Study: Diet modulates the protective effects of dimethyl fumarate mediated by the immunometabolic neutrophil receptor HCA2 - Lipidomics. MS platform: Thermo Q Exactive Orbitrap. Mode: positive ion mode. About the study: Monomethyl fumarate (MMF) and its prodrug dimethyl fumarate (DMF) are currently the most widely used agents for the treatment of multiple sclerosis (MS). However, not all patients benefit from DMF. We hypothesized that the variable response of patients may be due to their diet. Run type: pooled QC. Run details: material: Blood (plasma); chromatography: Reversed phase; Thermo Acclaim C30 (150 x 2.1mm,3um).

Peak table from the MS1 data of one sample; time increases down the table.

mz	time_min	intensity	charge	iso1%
563.1645	12.62	1.9e5	-	-
848.1065	12.62	1.7e5	-	-
1174.5382	12.62	1.7e5	1	86
984.5895	12.62	1.6e5	-	-
1055.5520	12.62	1.5e5	-	-
1179.6015	12.62	1.5e5	-	-
1242.5206	12.62	1.2e5	-	-
1096.5179	12.62	1.1e5	-	-
934.5246	12.66	2.6e5	1	76
766.6108	12.73	1.1e6	1	55
1280.8296	12.73	1.4e5	-	-
943.6106	12.73	1.4e5	-	-
807.6355	12.75	2.5e6	1	53
848.6523	12.75	1.5e6	1	53
761.9220	12.75	8.4e5	2	63
1568.8407	12.75	4.4e5	1	80
875.6241	12.75	3.7e5	1	52
884.6157	12.75	2.7e5	1	42
870.6344	12.75	2.5e5	-	-
1167.7251	12.75	1.9e5	2	134
1490.8676	12.75	1.2e5	-	-
1563.8410	12.75	1.2e5	-	-
1478.8719	12.79	4.6e6	1	79
1473.9174	12.79	3.7e6	1	81
862.6286	12.79	1.4e6	1	64
1500.8528	12.79	7.7e5	1	109
588.5330	12.79	3.9e5	1	34
1585.8316	12.79	2.2e5	-	-
1490.3667	12.79	2.1e5	-	-
1439.8838	12.79	1.9e5	-	-
615.4964	12.82	3.1e6	1	43
575.5039	12.82	5.9e5	-	-
1143.2203	12.82	1.5e5	-	-
852.5704	12.87	1.9e6	1	43
794.6023	12.87	1.6e6	1	52
781.6216	12.87	1.5e6	1	56
1220.3453	12.87	1.1e6	1	117
610.5413	12.87	7.0e5	-	-
821.6216	12.87	3.7e5	-	-
639.5720	12.87	3.3e5	1	47
800.5560	12.87	2.6e5	-	-
805.6307	12.87	2.2e5	-	-
988.5447	12.87	2.2e5	-	-
866.5876	12.87	2.0e5	-	-
1156.7321	12.87	1.9e5	-	-
842.5394	12.87	1.6e5	-	-
641.5115	12.91	4.2e6	1	43
636.5563	12.91	2.0e6	1	50
754.5740	12.91	1.8e6	1	56
728.5596	12.91	1.0e6	1	51
1403.1052	12.91	7.2e5	1	99
846.6717	12.91	3.4e5	-	-
1156.2235	12.91	3.2e5	-	-
797.5899	12.91	2.9e5	2	110
337.2727	12.91	2.1e5	-	-
788.5575	12.96	3.9e6	1	60
1429.1202	12.96	2.9e6	1	84
601.5181	12.96	1.5e6	1	46
1624.2136	12.96	1.4e6	1	102
1572.1892	12.96	1.4e6	1	97
1550.2081	12.96	1.3e6	1	76
1191.3926	12.96	8.4e5	2	126
613.5561	12.96	5.3e5	1	55
1218.4106	12.96	4.7e5	-	-
716.5968	12.96	4.1e5	1	47
824.1016	12.96	2.6e5	-	-
1099.5371	12.96	2.5e5	1	68
956.5292	12.96	2.5e5	-	-
872.6133	12.96	2.5e5	-	-
773.5916	12.96	1.5e5	-	-
826.5707	13.01	4.0e6	1	47
1666.1920	13.01	3.8e6	1	118
811.0990	13.01	3.0e6	1	17
1598.7098	13.01	2.7e6	1	70
1238.3968	13.01	2.4e6	2	114
799.6067	13.01	2.1e6	2	96
1633.2033	13.01	1.8e6	-	-
850.6306	13.01	1.6e6	1	61
892.6015	13.01	1.5e6	1	53
1272.3875	13.01	1.1e6	2	123
751.5249	13.01	1.1e6	1	49
1193.4105	13.01	1.1e6	2	159
1633.7044	13.01	1.1e6	-	-
847.6639	13.01	1.0e6	1	53
1734.1794	13.01	9.8e5	-	-
1306.3828	13.01	9.1e5	2	112
1340.8785	13.01	8.9e5	-	-
1611.2248	13.01	8.1e5	-	-
1641.1956	13.01	7.8e5	-	-
1246.8903	13.01	7.2e5	1	81
1683.1824	13.01	6.8e5	-	-
1217.9125	13.01	6.6e5	-	-
1234.3866	13.01	5.5e5	2	92
1155.6016	13.01	5.4e5	1	51
1689.2479	13.01	5.2e5	1	119
801.1126	13.01	5.1e5	-	-
894.5613	13.01	5.0e5	-	-
990.7037	13.01	4.9e5	-	-
1177.5809	13.01	4.8e5	1	61
1245.9071	13.01	4.4e5	-	-
1284.4199	13.01	4.4e5	2	95
1597.2008	13.01	4.0e5	-	-
1318.4131	13.01	3.9e5	-	-
1315.3831	13.01	3.5e5	-	-
947.0733	13.01	3.4e5	-	-
1374.8708	13.01	3.2e5	-	-
920.5967	13.01	3.2e5	-	-
1004.5300	13.01	3.1e5	-	-
788.0294	13.01	3.1e5	-	-
940.5558	13.01	2.8e5	1	74
1133.6177	13.01	2.8e5	1	77
1029.5790	13.01	2.7e5	-	-
1126.7647	13.01	2.5e5	1	108
1008.5455	13.01	2.3e5	-	-
1621.2592	13.06	3.9e6	1	104
946.5731	13.06	3.5e6	1	52
895.5759	13.06	3.4e6	1	51
826.6309	13.06	2.3e6	1	56
868.5554	13.06	1.8e6	1	51
1215.9308	13.06	1.6e6	2	117
788.7363	13.06	1.3e6	1	46
1610.7354	13.06	1.1e6	-	-
822.1244	13.06	6.9e5	-	-
788.4768	13.06	6.4e5	-	-
1249.9237	13.06	6.4e5	1	105
872.5669	13.06	5.7e5	1	54
960.5918	13.06	5.6e5	1	70
844.5900	13.06	4.7e5	2	119
788.8430	13.06	4.2e5	-	-
848.6139	13.06	3.6e5	-	-
1268.3780	13.06	3.4e5	-	-
1279.8995	13.06	3.3e5	-	-
912.5778	13.06	3.3e5	2	94
1301.8728	13.06	2.7e5	-	-
1024.5138	13.06	2.3e5	-	-
917.6031	13.06	2.2e5	-	-
1032.5531	13.06	1.9e5	-	-
627.5334	13.06	1.8e5	-	-
901.6373	13.11	1.7e6	1	57
1014.5619	13.11	1.6e6	1	50
969.6232	13.11	4.6e5	1	44
849.6208	13.11	3.3e5	-	-
879.0852	13.11	3.2e5	-	-
922.6133	13.11	2.9e5	-	-
1037.6107	13.11	2.6e5	-	-
910.5238	13.16	6.2e5	1	64
963.5648	13.16	5.4e5	1	55
1150.5353	13.16	5.3e5	1	51
936.5441	13.16	4.2e5	1	60
1028.5751	13.16	4.2e5	-	-
950.5144	13.16	3.9e5	-	-
886.6286	13.16	3.2e5	1	46
864.6482	13.20	1.7e6	1	56
1082.5485	13.20	1.0e6	1	59
1218.5226	13.20	3.6e5	-	-
1096.5660	13.20	3.3e5	1	71
1031.5491	13.20	3.0e5	-	-
1164.5529	13.20	2.1e5	-	-
903.5906	13.20	1.6e5	-	-
686.5750	13.23	1.9e5	1	49
1072.5176	13.23	1.9e5	-	-
1479.1350	13.23	1.8e5	-	-
803.6626	13.23	1.7e5	-	-
1167.5262	13.23	1.7e5	-	-
1006.5315	13.23	1.5e5	-	-
804.6317	13.25	8.1e5	1	60
691.5294	13.25	4.5e5	1	52
1482.9046	13.25	3.3e5	1	76
742.6106	13.25	3.3e5	-	-
764.6414	13.25	3.0e5	1	49
929.7336	13.25	2.1e5	1	47
1504.8856	13.25	2.0e5	1	68
1499.9322	13.25	1.9e5	1	88
1189.7912	13.25	1.8e5	1	52
663.5712	13.25	1.8e5	1	39
1167.8107	13.25	1.7e5	-	-
906.5612	13.25	1.6e5	1	62
884.5764	13.28	2.2e5	1	69
782.6536	13.28	1.9e5	1	47
589.5570	13.32	3.4e5	1	37
807.5756	13.32	1.6e5	-	-
774.5406	13.32	1.4e5	-	-
1602.2425	13.32	1.2e5	-	-
698.2558	13.35	4.0e6	-	-
699.2565	13.35	3.1e6	1	66
837.6177	13.35	3.0e6	-	-
904.6022	13.35	1.3e6	1	50
860.6144	13.35	1.2e6	1	53
1398.1508	13.35	1.1e6	1	77
730.5759	13.35	7.3e5	1	52
844.6201	13.35	3.2e5	1	58
1424.1663	13.35	3.1e5	1	86
928.6025	13.35	2.7e5	1	56
752.5580	13.35	1.9e5	1	44
576.5711	13.35	1.6e5	-	-
800.5581	13.35	1.4e5	1	57
734.6051	13.35	1.2e5	1	63
991.7067	13.35	1.2e5	1	49
807.6356	13.39	2.2e6	1	51
822.6363	13.39	1.9e6	1	49
